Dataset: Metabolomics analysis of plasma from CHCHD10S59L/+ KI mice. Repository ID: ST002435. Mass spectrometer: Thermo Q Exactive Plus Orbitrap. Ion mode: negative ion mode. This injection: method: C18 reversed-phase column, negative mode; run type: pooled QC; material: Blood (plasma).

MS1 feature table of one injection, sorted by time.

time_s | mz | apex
765 | 337.200 | 1.7e5
765 | 269.213 | 8.7e5
765 | 321.205 | 3.5e5
765 | 411.216 | 5.8e5
765 | 315.057 | 5.8e5
766 | 479.204 | 1.8e5
766 | 517.174 | 2.5e5
766 | 377.187 | 1.6e5
766 | 301.218 | 1.6e5
766 | 449.187 | 3.2e5
766 | 591.179 | 3.0e5
766 | 585.161 | 1.8e5
766 | 523.191 | 5.9e5
766 | 255.197 | 3.5e5
767 | 464.879 | 1.6e5
767 | 271.228 | 1.1e6
767 | 114.933 | 6.2e5
767 | 373.177 | 2.4e5
767 | 339.216 | 1.9e5
767 | 305.189 | 3.5e5
768 | 437.291 | 6.4e5
768 | 459.274 | 5.3e5
768 | 311.202 | 1.8e5
769 | 445.260 | 2.1e5
769 | 527.261 | 2.0e5
769 | 512.300 | 8.0e5
769 | 385.260 | 6.5e5
769 | 192.928 | 4.9e5
769 | 281.143 | 3.9e5
769 | 407.242 | 1.8e5
770 | 117.918 | 9.6e5
771 | 114.933 | 6.5e5
771 | 455.317 | 5.0e5
771 | 508.877 | 3.0e5
771 | 238.932 | 2.5e5
771 | 100.932 | 4.0e5
772 | 117.918 | 1.0e6
772 | 396.891 | 3.7e5
772 | 431.203 | 2.1e5
772 | 397.114 | 2.1e5
772 | 398.887 | 1.6e5
772 | 561.271 | 2.7e5
772 | 380.109 | 2.1e5
773 | 146.960 | 5.7e5
773 | 365.231 | 4.7e5
773 | 433.219 | 2.2e5
773 | 283.228 | 3.7e5
773 | 314.234 | 2.4e5
774 | 363.216 | 5.3e5
774 | 117.918 | 1.1e6
774 | 285.244 | 5.7e5
774 | 185.118 | 3.7e5
774 | 299.096 | 3.7e5
775 | 319.228 | 1.1e6
775 | 387.216 | 2.8e5
775 | 475.307 | 2.2e5
775 | 429.301 | 2.2e5
775 | 332.115 | 2.8e5
776 | 271.228 | 7.5e5
776 | 556.326 | 3.4e5
776 | 339.216 | 1.6e5
776 | 345.244 | 2.8e5
776 | 378.242 | 2.0e5
776 | 269.213 | 8.6e5
776 | 587.319 | 3.2e5
776 | 337.200 | 1.8e5
776 | 268.869 | 1.7e5
776 | 321.244 | 6.2e5
777 | 598.268 | 4.1e5
777 | 421.188 | 7.3e5
777 | 483.381 | 2.0e5
778 | 586.316 | 9.3e5
778 | 399.276 | 4.5e5
778 | 500.270 | 1.1e6
778 | 568.257 | 2.1e5
778 | 654.304 | 1.8e5
778 | 545.276 | 3.8e5
778 | 104.953 | 2.6e5
779 | 562.316 | 6.1e5
779 | 114.933 | 6.7e5
779 | 379.922 | 1.7e5
779 | 269.086 | 1.6e5
779 | 452.924 | 9.7e5
779 | 440.890 | 3.6e5
779 | 385.260 | 3.6e5
779 | 311.935 | 1.5e5
780 | 355.197 | 2.8e5
780 | 246.887 | 1.8e5
780 | 446.907 | 1.0e6
780 | 489.176 | 2.4e5
780 | 321.148 | 5.9e5
780 | 328.904 | 3.8e5
780 | 294.954 | 2.5e5
780 | 644.852 | 1.7e5
781 | 279.164 | 2.3e5
781 | 293.213 | 2.1e5
781 | 299.920 | 1.7e5
781 | 557.163 | 1.6e5
781 | 114.989 | 2.0e5
782 | 588.899 | 3.8e5
782 | 100.932 | 1.8e5
782 | 306.920 | 2.5e5
783 | 146.960 | 6.3e5
783 | 317.213 | 3.4e5
783 | 343.228 | 2.8e5
783 | 114.989 | 2.2e5
783 | 243.947 | 1.8e5
783 | 304.914 | 4.9e5
783 | 113.988 | 5.8e5
783 | 184.915 | 3.9e5
784 | 284.224 | 3.4e5
784 | 325.200 | 2.4e5
785 | 114.933 | 7.1e5
785 | 674.291 | 3.5e5
785 | 115.932 | 2.0e5
785 | 606.304 | 9.2e5
785 | 514.894 | 7.8e5
785 | 650.869 | 3.1e5
785 | 491.266 | 2.4e5
785 | 323.107 | 1.9e5
785 | 742.279 | 1.7e5
785 | 374.907 | 1.7e5
785 | 118.932 | 1.6e5
785 | 540.321 | 2.6e5
786 | 335.221 | 7.2e5
786 | 100.925 | 3.9e5
786 | 403.208 | 2.5e5
786 | 297.244 | 9.6e5
786 | 100.932 | 4.9e5
786 | 576.865 | 2.6e5
786 | 421.281 | 1.6e5
787 | 271.228 | 3.6e5
788 | 582.882 | 5.0e5
788 | 146.997 | 2.2e5
788 | 718.857 | 2.0e5
788 | 520.911 | 6.4e5
788 | 362.941 | 2.6e5
789 | 612.332 | 6.4e5
789 | 633.323 | 2.9e5
790 | 421.258 | 3.5e5
790 | 768.295 | 1.7e5
790 | 146.960 | 5.8e5
790 | 337.200 | 3.1e5
790 | 632.319 | 1.0e6
790 | 700.307 | 4.2e5
790 | 319.228 | 2.0e5
790 | 680.319 | 1.6e5
791 | 243.197 | 3.8e5
791 | 367.247 | 2.3e5
791 | 341.213 | 2.2e5
792 | 283.228 | 1.6e5
792 | 515.288 | 2.1e5
792 | 193.090 | 2.0e5
792 | 260.902 | 1.6e5
793 | 524.279 | 5.5e5
793 | 514.285 | 7.5e5
793 | 476.279 | 5.9e5
793 | 500.279 | 4.5e5
793 | 594.303 | 1.7e5
793 | 413.292 | 5.0e5
793 | 401.208 | 2.3e5
793 | 342.873 | 2.1e5
793 | 500.297 | 2.0e5
794 | 526.316 | 7.3e5
794 | 333.221 | 6.1e5
794 | 453.302 | 1.6e5
794 | 457.333 | 4.0e5
794 | 443.350 | 3.6e5
794 | 407.281 | 8.0e5
794 | 566.278 | 7.1e5
794 | 634.265 | 2.9e5
794 | 249.150 | 1.8e5
795 | 342.171 | 6.4e5
795 | 295.228 | 5.4e5
795 | 398.230 | 5.3e5
795 | 567.281 | 2.0e5
796 | 465.214 | 3.6e5
796 | 347.260 | 2.3e5
796 | 712.406 | 2.7e5
796 | 527.319 | 2.1e5
796 | 325.170 | 1.6e5
796 | 656.886 | 2.2e5
797 | 186.113 | 8.2e5
797 | 146.960 | 5.7e5
797 | 114.933 | 8.1e5
797 | 118.926 | 4.7e5
797 | 351.203 | 3.3e5
797 | 580.257 | 2.0e5
798 | 748.307 | 3.4e5
798 | 444.973 | 1.6e5
798 | 680.319 | 1.0e6
798 | 724.307 | 4.8e5
799 | 145.050 | 6.5e5
799 | 313.112 | 1.8e5
799 | 496.275 | 4.6e5
800 | 519.252 | 2.0e5
800 | 528.309 | 1.9e5
800 | 614.337 | 4.9e5
800 | 704.250 | 2.3e5
800 | 497.277 | 1.9e5
800 | 512.269 | 1.1e6
800 | 768.294 | 8.3e5
800 | 504.310 | 7.7e5
800 | 694.290 | 5.9e5
800 | 636.262 | 5.1e5
800 | 650.278 | 4.8e5
800 | 762.278 | 3.5e5
800 | 256.156 | 3.2e5
800 | 224.129 | 3.2e5
800 | 830.266 | 2.5e5
800 | 209.085 | 2.4e5
800 | 792.294 | 2.0e5
801 | 554.303 | 7.3e5
801 | 437.291 | 6.0e5
801 | 415.271 | 4.6e5
801 | 622.291 | 2.3e5
801 | 252.074 | 1.7e5
801 | 535.292 | 4.3e5
802 | 487.292 | 8.3e5
802 | 511.292 | 4.8e5
802 | 695.294 | 1.9e5
802 | 84.989 | 3.0e5
802 | 297.244 | 8.2e5
802 | 113.023 | 2.2e5
803 | 298.247 | 1.7e5
803 | 441.253 | 1.0e6
803 | 387.157 | 4.1e5
803 | 744.295 | 3.3e5
803 | 480.311 | 2.1e5
804 | 494.259 | 1.9e5
804 | 612.262 | 1.7e5
804 | 159.946 | 1.6e5
804 | 115.932 | 1.6e5
804 | 670.290 | 1.6e5
804 | 542.338 | 6.4e5
804 | 173.925 | 5.5e5
804 | 836.282 | 3.4e5
805 | 145.923 | 3.2e5
805 | 738.422 | 2.5e5
805 | 530.304 | 1.6e5
805 | 464.295 | 1.7e5
806 | 283.228 | 1.9e5
806 | 327.255 | 8.4e5
806 | 339.216 | 7.4e5
806 | 407.282 | 1.6e5
807 | 452.279 | 6.3e5
807 | 545.277 | 3.8e5
807 | 132.867 | 2.5e5
807 | 407.203 | 2.3e5
807 | 529.305 | 1.9e5
807 | 295.228 | 1.5e5
807 | 423.276 | 2.7e5
807 | 349.237 | 2.0e5
807 | 114.933 | 6.6e5
808 | 421.297 | 5.9e5
808 | 590.346 | 2.5e5
808 | 566.278 | 6.7e5
808 | 552.332 | 4.8e5
808 | 634.266 | 2.4e5
808 | 100.932 | 2.3e5
808 | 238.932 | 1.8e5
809 | 279.128 | 2.1e5
809 | 342.873 | 1.6e5
809 | 134.894 | 2.5e5
810 | 198.931 | 4.2e5
810 | 413.292 | 2.0e5
810 | 337.239 | 1.8e5
810 | 297.244 | 3.1e5
811 | 100.925 | 4.4e5
811 | 508.877 | 2.3e5
811 | 114.933 | 6.9e5
811 | 514.894 | 6.5e5
811 | 520.911 | 5.1e5
811 | 485.280 | 4.5e5
811 | 582.882 | 4.2e5
811 | 588.898 | 3.8e5
811 | 379.157 | 3.3e5
811 | 440.890 | 2.9e5
811 | 299.260 | 2.7e5
811 | 576.865 | 1.7e5
811 | 488.324 | 1.6e5
811 | 146.960 | 5.8e5
811 | 650.869 | 2.6e5
812 | 287.223 | 1.9e5
812 | 317.952 | 1.6e5
812 | 564.262 | 2.7e5
812 | 421.227 | 2.7e5
812 | 114.933 | 7.6e5
812 | 75.007 | 2.8e5
812 | 451.307 | 2.8e5
812 | 614.348 | 2.8e5
812 | 656.379 | 1.6e5
813 | 283.228 | 1.9e5
813 | 379.235 | 4.3e5
814 | 333.229 | 1.6e5
814 | 323.260 | 2.5e5
814 | 608.358 | 7.3e5
814 | 739.282 | 1.9e5
815 | 627.280 | 4.2e5
815 | 224.185 | 2.1e5
815 | 269.188 | 1.7e5
815 | 666.278 | 1.6e5
815 | 694.265 | 2.2e5
815 | 530.285 | 7.5e5
815 | 61.987 | 2.9e5
815 | 399.276 | 1.8e5
815 | 171.946 | 1.7e5
815 | 813.286 | 1.6e5
816 | 670.290 | 9.3e5
816 | 463.292 | 9.2e5
816 | 256.156 | 4.4e5
816 | 281.143 | 1.5e5
816 | 626.278 | 1.0e6
816 | 612.262 | 9.0e5
816 | 224.129 | 4.0e5
816 | 670.396 | 3.9e5
816 | 255.233 | 2.9e5
816 | 609.362 | 2.6e5
816 | 688.263 | 1.8e5
816 | 313.275 | 1.7e5
816 | 594.342 | 5.9e5
816 | 118.926 | 3.3e5
817 | 84.989 | 3.1e5
817 | 113.023 | 2.2e5
817 | 806.503 | 1.5e5
817 | 531.287 | 1.7e5
818 | 115.907 | 1.6e5
818 | 539.418 | 2.2e5
819 | 510.254 | 1.6e5
819 | 591.351 | 7.5e5
819 | 595.346 | 2.5e5
819 | 598.291 | 4.0e5
819 | 806.265 | 3.3e5
819 | 478.294 | 2.6e5
819 | 342.265 | 1.8e5
820 | 812.283 | 5.9e5
820 | 658.335 | 3.2e5
820 | 680.250 | 2.7e5
820 | 738.278 | 5.2e5
820 | 351.254 | 1.9e5
820 | 75.007 | 2.9e5
820 | 539.368 | 1.8e5
821 | 471.381 | 8.6e5
821 | 297.244 | 7.0e5
821 | 557.327 | 5.1e5
821 | 443.302 | 2.9e5
822 | 295.189 | 6.3e5
822 | 227.201 | 5.9e5
822 | 344.281 | 3.1e5
822 | 431.164 | 2.6e5
822 | 584.357 | 2.3e5
822 | 375.133 | 2.2e5
822 | 493.135 | 1.8e5
822 | 499.152 | 1.6e5
822 | 512.269 | 5.3e5
822 | 357.160 | 3.5e5
822 | 257.212 | 2.0e5
822 | 414.136 | 2.2e5
822 | 429.286 | 2.0e5
823 | 425.148 | 3.1e5
823 | 363.177 | 2.9e5
823 | 379.157 | 3.9e5
823 | 356.130 | 3.8e5
824 | 445.297 | 5.4e5
824 | 399.276 | 2.6e5
824 | 313.239 | 2.6e5
824 | 339.233 | 1.6e5
825 | 503.300 | 1.7e5
825 | 435.312 | 8.6e5
825 | 367.247 | 3.4e5
825 | 513.272 | 2.0e5
826 | 369.205 | 4.0e5
826 | 353.232 | 1.8e5
827 | 498.290 | 6.4e5
827 | 341.270 | 2.6e5
827 | 634.372 | 1.8e5
827 | 285.244 | 8.0e5
827 | 489.308 | 3.7e5
827 | 377.143 | 2.4e5
828 | 115.932 | 2.3e5
828 | 115.907 | 2.2e5
828 | 455.317 | 2.1e5
828 | 419.302 | 5.5e5
828 | 345.205 | 1.9e5
828 | 335.260 | 4.1e5
828 | 666.400 | 2.5e5
828 | 437.328 | 1.6e5
829 | 277.218 | 7.1e5
829 | 638.278 | 3.1e5
829 | 100.932 | 2.2e5
829 | 407.282 | 2.0e5
829 | 506.325 | 5.6e5
829 | 556.318 | 4.2e5
830 | 770.310 | 7.1e5
830 | 312.255 | 4.0e5
830 | 653.296 | 1.6e5
830 | 767.244 | 8.1e5
831 | 696.305 | 4.2e5
831 | 652.293 | 3.5e5
831 | 569.355 | 3.1e5
